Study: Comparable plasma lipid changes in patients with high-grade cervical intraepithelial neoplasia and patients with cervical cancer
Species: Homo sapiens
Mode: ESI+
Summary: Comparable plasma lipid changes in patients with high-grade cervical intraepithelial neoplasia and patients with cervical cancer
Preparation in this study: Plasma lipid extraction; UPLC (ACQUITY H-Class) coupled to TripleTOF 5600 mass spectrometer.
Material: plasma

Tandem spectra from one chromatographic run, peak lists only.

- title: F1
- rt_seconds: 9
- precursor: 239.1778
[84.080]=39.2
[89.060]=80.4
[133.080]=60.8
[133.085]=100.0
[141.092]=39.2
[151.097]=39.2
[152.912]=39.2
[194.925]=60.8
[197.097]=60.8
[239.179]=80.4

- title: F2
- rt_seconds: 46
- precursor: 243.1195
[59.063]=6.7
[160.956]=6.7
[187.151]=8.8
[243.120]=100.0

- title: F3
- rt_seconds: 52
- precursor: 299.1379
[254.977]=8.9
[257.961]=8.9
[281.252]=8.9
[299.138]=100.0

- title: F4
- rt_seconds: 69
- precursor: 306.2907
[57.072]=4.9
[99.113]=4.9
[204.957]=4.9
[217.980]=4.9
[220.180]=4.9
[220.920]=4.9
[220.964]=9.8
[223.114]=9.8
[289.285]=9.8
[306.292]=100.0

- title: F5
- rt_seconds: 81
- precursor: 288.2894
[57.081]=4.9
[159.137]=9.8
[253.215]=9.8
[271.253]=29.9
[271.262]=45.1
[288.290]=100.0

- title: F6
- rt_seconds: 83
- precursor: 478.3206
[59.063]=3.9
[88.115]=3.9
[371.095]=7.8
[377.233]=3.9
[379.360]=3.9
[390.758]=3.9
[407.273]=3.9
[416.942]=3.9
[478.314]=52.1
[478.324]=100.0

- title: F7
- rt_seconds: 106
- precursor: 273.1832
[59.059]=4.9
[171.104]=15.2
[173.126]=4.9
[175.125]=4.9
[186.182]=4.9
[231.135]=9.8
[255.171]=15.2
[255.186]=15.2
[273.181]=85.3
[273.186]=100.0

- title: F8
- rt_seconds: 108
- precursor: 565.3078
[59.061]=2.7
[483.331]=2.7
[542.313]=5.4
[563.559]=2.7
[565.301]=100.0
[565.311]=69.5

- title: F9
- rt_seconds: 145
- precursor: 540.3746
[479.188]=16.3
[482.310]=33.7
[482.320]=100.0
[482.326]=71.7
[482.341]=28.3
[482.351]=28.3
[540.371]=44.6

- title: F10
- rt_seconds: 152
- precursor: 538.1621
[281.047]=15.5
[283.040]=15.5
[505.091]=15.5
[521.099]=10.5
[521.135]=10.0
[521.141]=15.5
[521.199]=5.0
[521.260]=5.0
[538.156]=100.0
[538.163]=89.0

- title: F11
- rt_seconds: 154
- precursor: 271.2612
[59.061]=4.4
[71.051]=4.4
[95.083]=8.9
[169.098]=4.4
[271.259]=63.6
[271.263]=100.0

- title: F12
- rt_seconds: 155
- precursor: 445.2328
[59.061]=22.3
[59.067]=22.3
[341.023]=10.9
[429.082]=10.9
[429.094]=16.9
[445.235]=100.0

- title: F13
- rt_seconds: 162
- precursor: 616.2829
[203.008]=8.9
[518.325]=17.9
[534.285]=17.9
[616.283]=82.2
[616.290]=100.0

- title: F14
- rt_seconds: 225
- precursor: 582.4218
[184.071]=10.3
[524.354]=47.4
[524.364]=100.0
[524.373]=73.7
[524.383]=47.4
[582.426]=36.6

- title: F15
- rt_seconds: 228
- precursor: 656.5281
[59.062]=2.8
[639.493]=8.7
[654.490]=5.6
[656.523]=96.9
[656.537]=100.0

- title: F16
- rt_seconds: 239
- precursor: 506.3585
[128.154]=5.4
[132.143]=5.4
[142.956]=5.4
[285.202]=5.4
[426.208]=5.4
[444.994]=5.4
[446.247]=5.4
[448.299]=5.4
[506.352]=60.9
[506.364]=100.0

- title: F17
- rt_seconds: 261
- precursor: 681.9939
[660.006]=7.1
[673.471]=7.1
[681.990]=100.0
[681.998]=93.2

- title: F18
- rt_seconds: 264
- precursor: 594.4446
[559.454]=9.7
[559.471]=19.9
[577.466]=15.1
[577.479]=15.1
[577.500]=15.1
[585.934]=15.1
[594.446]=100.0

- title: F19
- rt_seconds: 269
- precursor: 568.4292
[476.358]=11.7
[476.367]=19.3
[551.443]=19.3
[551.452]=15.5
[568.423]=78.8
[568.436]=100.0

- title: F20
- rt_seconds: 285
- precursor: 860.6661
[425.438]=2.2
[798.831]=4.4
[860.658]=100.0
[860.666]=91.1
[860.674]=79.4

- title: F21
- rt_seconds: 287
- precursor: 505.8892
[371.221]=6.5
[497.366]=19.8
[497.376]=19.8
[497.395]=13.3
[497.874]=6.5
[504.313]=6.5
[505.888]=100.0

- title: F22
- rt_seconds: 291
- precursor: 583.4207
[59.059]=4.1
[59.063]=4.1
[117.112]=12.9
[397.282]=4.1
[439.873]=4.1
[443.294]=4.1
[525.410]=8.3
[565.398]=8.7
[583.419]=100.0
[583.426]=95.0

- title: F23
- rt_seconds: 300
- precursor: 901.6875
[128.950]=5.1
[450.336]=5.1
[777.992]=5.1
[779.735]=5.1
[787.063]=5.1
[798.161]=5.1
[818.628]=10.2
[839.911]=10.2
[901.678]=100.0
[901.691]=84.8

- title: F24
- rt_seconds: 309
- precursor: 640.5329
[133.090]=4.9
[640.536]=100.0

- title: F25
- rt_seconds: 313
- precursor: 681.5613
[681.478]=49.9
[681.489]=52.9
[681.500]=100.0
[681.515]=24.8
[681.533]=15.4
[681.556]=18.4
[681.570]=24.8
[681.987]=24.8
[682.013]=18.4
[682.020]=18.4

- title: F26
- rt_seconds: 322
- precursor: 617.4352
[59.066]=5.4
[617.438]=100.0

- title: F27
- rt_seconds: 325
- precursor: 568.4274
[107.089]=4.9
[476.364]=9.7
[551.452]=9.7
[568.426]=100.0
[568.436]=74.8

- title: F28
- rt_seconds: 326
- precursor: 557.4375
[126.140]=4.3
[548.892]=8.5
[557.432]=100.0
[557.442]=69.4

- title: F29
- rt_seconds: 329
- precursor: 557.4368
[155.102]=3.6
[436.803]=7.2
[557.434]=48.8
[557.441]=100.0

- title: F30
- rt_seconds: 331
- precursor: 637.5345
[637.451]=52.6
[637.458]=63.4
[637.465]=73.7
[637.472]=100.0
[637.483]=52.6
[637.519]=63.9
[637.533]=64.9
[637.540]=69.1
[637.551]=64.5
[637.976]=63.4

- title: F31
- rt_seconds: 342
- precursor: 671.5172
[184.067]=19.4
[331.201]=9.7
[416.330]=9.7
[501.814]=9.7
[501.894]=9.7
[549.790]=9.7
[671.521]=100.0

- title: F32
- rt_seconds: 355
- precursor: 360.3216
[84.083]=2.1
[88.110]=2.1
[163.071]=2.1
[174.965]=2.1
[210.033]=2.1
[214.953]=2.1
[238.898]=2.1
[255.987]=2.1
[256.982]=2.1
[360.324]=100.0

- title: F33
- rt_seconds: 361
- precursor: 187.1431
[60.089]=16.4
[88.020]=50.8
[104.991]=32.8
[105.030]=32.8
[127.957]=32.8
[145.088]=32.8
[155.109]=50.8
[169.964]=50.8
[187.141]=100.0

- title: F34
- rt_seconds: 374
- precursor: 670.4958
[610.891]=11.5
[653.537]=16.4
[670.491]=67.2
[670.502]=100.0

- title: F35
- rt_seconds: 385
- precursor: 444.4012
[185.111]=22.5
[185.115]=28.8
[185.119]=28.8
[315.248]=19.1
[427.369]=74.1
[427.381]=100.0
[427.387]=55.0
[427.393]=45.0
[427.398]=19.4
[444.401]=44.7

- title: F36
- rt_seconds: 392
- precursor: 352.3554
[74.096]=12.2
[101.064]=3.9
[159.131]=3.9
[164.073]=3.9
[172.109]=3.9
[206.051]=3.9
[223.205]=3.9
[223.887]=3.9
[226.880]=3.9
[352.354]=100.0

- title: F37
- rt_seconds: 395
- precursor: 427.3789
[59.064]=10.9
[185.113]=55.4
[185.119]=27.7
[297.240]=16.8
[315.243]=10.9
[315.258]=22.3
[427.384]=100.0

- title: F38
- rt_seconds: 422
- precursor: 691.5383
[184.070]=12.1
[413.265]=12.1
[566.247]=6.1
[567.842]=6.1
[590.397]=6.1
[595.341]=6.1
[603.851]=6.1
[603.949]=6.1
[691.538]=100.0
[691.546]=68.5

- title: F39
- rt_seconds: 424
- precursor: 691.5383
[168.053]=5.4
[568.816]=5.4
[571.042]=5.4
[586.364]=5.4
[616.342]=5.4
[647.374]=5.4
[691.528]=100.0
[691.536]=66.8
[691.547]=60.9

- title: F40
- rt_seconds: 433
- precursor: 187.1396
[55.058]=12.2
[88.019]=24.4
[104.989]=37.8
[145.091]=37.8
[145.098]=37.8
[169.962]=37.8
[187.141]=100.0

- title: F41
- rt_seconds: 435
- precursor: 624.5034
[133.085]=4.2
[624.496]=100.0
[624.507]=81.2

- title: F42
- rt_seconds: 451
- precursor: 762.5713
[621.485]=15.8
[701.544]=31.1
[704.496]=41.8
[704.508]=46.9
[704.519]=78.1
[704.530]=57.1
[704.538]=62.8
[704.549]=20.9
[762.566]=57.6
[762.578]=100.0

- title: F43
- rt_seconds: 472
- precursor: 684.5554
[59.067]=5.2
[667.526]=10.3
[684.546]=100.0
[684.561]=68.6

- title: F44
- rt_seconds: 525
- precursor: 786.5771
[184.075]=4.5
[703.587]=18.6
[786.569]=100.0
[786.577]=81.3
[786.585]=85.0

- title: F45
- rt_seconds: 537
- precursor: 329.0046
[98.983]=22.2
[174.987]=16.5
[174.993]=16.5
[174.998]=13.8
[250.995]=13.8
[251.006]=13.8
[252.993]=27.6
[252.998]=22.2
[253.007]=13.8
[329.002]=100.0

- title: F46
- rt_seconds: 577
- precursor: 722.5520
[245.136]=3.9
[359.249]=3.9
[364.268]=3.9
[508.564]=3.9
[664.406]=3.9
[679.101]=3.9
[705.581]=12.0
[705.622]=7.8
[722.544]=100.0
[722.559]=71.7

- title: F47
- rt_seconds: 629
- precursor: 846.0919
[834.580]=52.1
[834.596]=38.1
[834.613]=52.1
[835.584]=82.3
[835.593]=91.2
[835.605]=87.0
[835.617]=91.7
[835.629]=42.8
[846.085]=86.5
[846.093]=100.0

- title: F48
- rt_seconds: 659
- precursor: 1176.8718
[760.573]=10.6
[782.543]=6.8
[782.570]=10.6
[783.547]=10.6
[811.585]=6.8
[832.581]=6.8
[833.596]=20.8
[1176.866]=100.0
[1176.876]=57.3
[1176.885]=65.2

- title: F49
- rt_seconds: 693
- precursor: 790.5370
[790.495]=18.8
[790.523]=30.7
[790.555]=42.9
[790.579]=64.5
[790.591]=89.2
[790.599]=73.4
[790.607]=97.3
[790.615]=100.0
[790.626]=55.3
[790.634]=40.6

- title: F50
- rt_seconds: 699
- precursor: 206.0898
[57.069]=5.4
[146.922]=22.3
[149.020]=27.7
[149.027]=44.6
[149.030]=27.7
[150.020]=44.6
[150.026]=100.0
[150.038]=22.3
[206.089]=27.7

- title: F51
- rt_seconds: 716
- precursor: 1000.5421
[938.542]=14.0
[956.561]=27.9
[956.587]=37.2
[956.600]=23.3
[1000.535]=58.2
[1000.548]=100.0

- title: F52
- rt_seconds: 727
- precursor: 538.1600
[417.029]=7.4
[505.097]=7.4
[521.121]=15.2
[521.140]=11.5
[538.152]=100.0
[538.162]=84.8

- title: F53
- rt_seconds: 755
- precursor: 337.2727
[59.062]=100.0
[59.068]=52.5
[279.089]=8.4
[279.100]=13.0
[295.183]=8.4
[337.269]=51.7
[337.277]=47.1

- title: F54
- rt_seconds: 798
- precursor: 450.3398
[59.062]=20.0
[59.067]=24.4
[59.077]=4.3
[60.068]=6.7
[123.118]=2.2
[180.001]=2.2
[392.218]=4.3
[450.336]=47.6
[450.342]=100.0

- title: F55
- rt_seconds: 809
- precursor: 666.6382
[133.100]=5.4
[311.293]=10.9
[581.927]=5.4
[604.434]=5.4
[614.087]=5.4
[622.981]=5.4
[623.027]=5.4
[666.634]=83.2
[666.645]=100.0

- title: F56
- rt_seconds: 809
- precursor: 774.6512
[59.062]=4.8
[121.908]=4.8
[712.863]=4.8
[714.369]=4.8
[774.640]=89.5
[774.652]=100.0

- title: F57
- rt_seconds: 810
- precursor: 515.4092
[143.009]=10.9
[329.205]=10.9
[329.215]=16.8
[329.225]=27.7
[457.290]=16.8
[457.299]=22.3
[515.403]=100.0
[515.413]=66.8

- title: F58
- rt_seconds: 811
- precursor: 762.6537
[184.060]=2.8
[731.760]=5.6
[762.656]=100.0

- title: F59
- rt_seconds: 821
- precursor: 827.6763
[827.563]=22.1
[827.588]=24.8
[827.596]=22.1
[827.633]=22.6
[827.649]=40.2
[827.661]=49.0
[827.673]=100.0
[827.681]=72.0
[827.694]=58.2
[827.714]=37.7

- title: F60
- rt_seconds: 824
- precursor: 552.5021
[69.070]=4.1
[535.462]=12.9
[550.789]=8.3
[552.498]=100.0
[552.505]=95.4

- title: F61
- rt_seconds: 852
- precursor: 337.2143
[59.064]=46.9
[59.073]=10.3
[59.080]=7.9
[135.114]=1.9
[172.113]=1.9
[175.022]=1.9
[175.958]=1.9
[236.180]=1.9
[279.089]=3.9
[337.210]=100.0

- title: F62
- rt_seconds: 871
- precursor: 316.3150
[256.115]=9.8
[256.179]=9.8
[256.957]=20.1
[299.273]=9.8
[299.288]=54.9
[299.295]=34.8
[299.332]=4.9
[299.366]=4.9
[316.311]=45.1
[316.318]=100.0

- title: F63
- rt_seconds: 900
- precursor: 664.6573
[646.626]=49.0
[646.634]=81.2
[646.644]=83.8
[646.652]=84.0
[646.659]=91.4
[646.666]=53.8
[646.677]=19.7
[664.650]=88.6
[664.661]=100.0

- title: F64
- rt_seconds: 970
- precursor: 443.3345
[59.061]=18.3
[59.065]=12.2
[383.239]=12.2
[443.331]=100.0
[443.337]=80.5

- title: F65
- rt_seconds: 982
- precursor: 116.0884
[72.082]=6.0
[74.098]=100.0

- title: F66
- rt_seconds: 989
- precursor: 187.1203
[88.022]=13.2
[104.995]=21.7
[127.952]=17.4
[145.096]=17.4
[169.964]=60.8
[187.118]=26.0
[187.124]=100.0

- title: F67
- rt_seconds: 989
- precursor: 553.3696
[553.208]=22.2
[553.301]=22.2
[553.348]=43.6
[553.361]=56.4
[553.371]=100.0
[553.381]=65.8
[553.388]=60.7
[553.398]=65.8
[553.408]=22.2
[553.491]=26.5

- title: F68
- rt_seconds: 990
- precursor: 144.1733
[60.043]=18.2
[60.048]=22.7
[102.086]=13.8
[102.090]=27.1
[102.126]=8.9
[144.170]=36.5
[144.173]=59.1
[144.177]=100.0

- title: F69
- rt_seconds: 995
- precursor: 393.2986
[113.132]=19.6
[149.027]=40.2
[150.023]=30.4
[150.027]=30.4
[151.027]=40.2
[167.031]=19.6
[167.044]=19.6
[393.295]=80.4
[393.301]=100.0

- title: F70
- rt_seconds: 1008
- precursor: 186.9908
[88.021]=16.0
[104.989]=26.3
[104.993]=36.6
[127.952]=21.1
[127.960]=26.3
[169.958]=26.3
[169.964]=68.6
[169.967]=100.0
[169.975]=36.6
[186.992]=94.8

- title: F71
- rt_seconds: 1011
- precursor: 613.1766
[613.166]=66.3
[613.176]=100.0
[613.190]=83.7
[613.197]=71.7
[613.334]=28.3
[613.365]=28.3
[613.463]=33.7
[613.470]=39.1
[613.477]=28.3
[613.495]=33.7

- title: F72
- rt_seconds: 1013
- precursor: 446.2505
[59.065]=19.4
[59.071]=14.9
[60.063]=7.5
[342.005]=11.2
[405.232]=14.9
[429.320]=7.5
[430.084]=19.4
[430.096]=19.4
[446.247]=100.0
[446.255]=41.8

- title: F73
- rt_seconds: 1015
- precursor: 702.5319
[702.248]=16.4
[702.443]=22.9
[702.465]=22.9
[702.510]=27.9
[702.521]=50.8
[702.536]=95.1
[702.544]=100.0
[702.555]=55.8
[702.578]=27.9
[702.993]=22.9

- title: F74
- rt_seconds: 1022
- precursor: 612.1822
[357.075]=10.8
[612.173]=100.0
[612.187]=78.4

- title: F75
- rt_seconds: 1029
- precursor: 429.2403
[59.064]=13.0
[59.071]=13.0
[429.235]=100.0

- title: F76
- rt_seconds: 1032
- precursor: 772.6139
[755.579]=8.9
[772.611]=100.0
[772.619]=68.8

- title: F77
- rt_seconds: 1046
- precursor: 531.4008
[429.186]=24.4
[449.357]=24.4
[531.399]=100.0

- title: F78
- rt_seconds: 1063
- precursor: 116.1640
[72.083]=5.0
[74.099]=100.0

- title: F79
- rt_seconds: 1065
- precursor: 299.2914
[181.021]=10.1
[181.027]=10.1
[241.041]=27.7
[241.045]=24.3
[241.054]=13.5
[247.244]=6.8
[249.248]=6.8
[255.018]=6.8
[282.280]=13.5
[299.295]=100.0

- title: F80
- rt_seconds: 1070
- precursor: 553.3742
[509.260]=9.8
[553.369]=100.0
[553.376]=50.0

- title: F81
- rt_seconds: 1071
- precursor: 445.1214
[59.064]=100.0
[341.019]=50.8
[429.092]=67.2
[445.116]=100.0

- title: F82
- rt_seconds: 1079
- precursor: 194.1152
[58.068]=4.1
[59.053]=4.1
[67.055]=4.1
[101.100]=4.1
[107.046]=4.1
[110.073]=4.1
[135.040]=12.7
[135.047]=12.7
[194.113]=100.0
[194.117]=95.9

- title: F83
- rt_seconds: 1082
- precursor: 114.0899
[55.028]=4.0
[57.057]=4.0
[57.946]=4.0
[69.008]=4.0
[69.012]=4.0
[69.054]=4.0
[69.069]=4.0
[70.060]=4.0
[72.044]=4.0
[114.092]=100.0

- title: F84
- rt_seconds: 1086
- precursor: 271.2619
[57.069]=5.2
[59.068]=5.2
[127.069]=5.2
[128.945]=5.2
[133.103]=5.2
[254.262]=5.2
[271.263]=100.0

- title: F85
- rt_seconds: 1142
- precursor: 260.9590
[55.054]=50.0
[59.060]=50.0
[114.062]=50.0
[140.124]=50.0
[173.949]=50.0
[175.144]=50.0
[177.960]=50.0
[200.971]=100.0
[201.007]=100.0
[201.968]=100.0

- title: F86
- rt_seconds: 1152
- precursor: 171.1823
[55.024]=19.6
[58.072]=19.6
[72.043]=39.2
[83.084]=39.2
[89.071]=39.2
[89.079]=39.2
[171.182]=100.0

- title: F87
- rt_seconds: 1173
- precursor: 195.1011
[89.056]=57.7
[89.062]=76.9
[111.058]=38.4
[133.085]=57.7
[133.088]=100.0
[136.055]=38.4
[150.926]=38.4
[153.107]=38.4
[163.043]=38.4
[177.109]=57.7
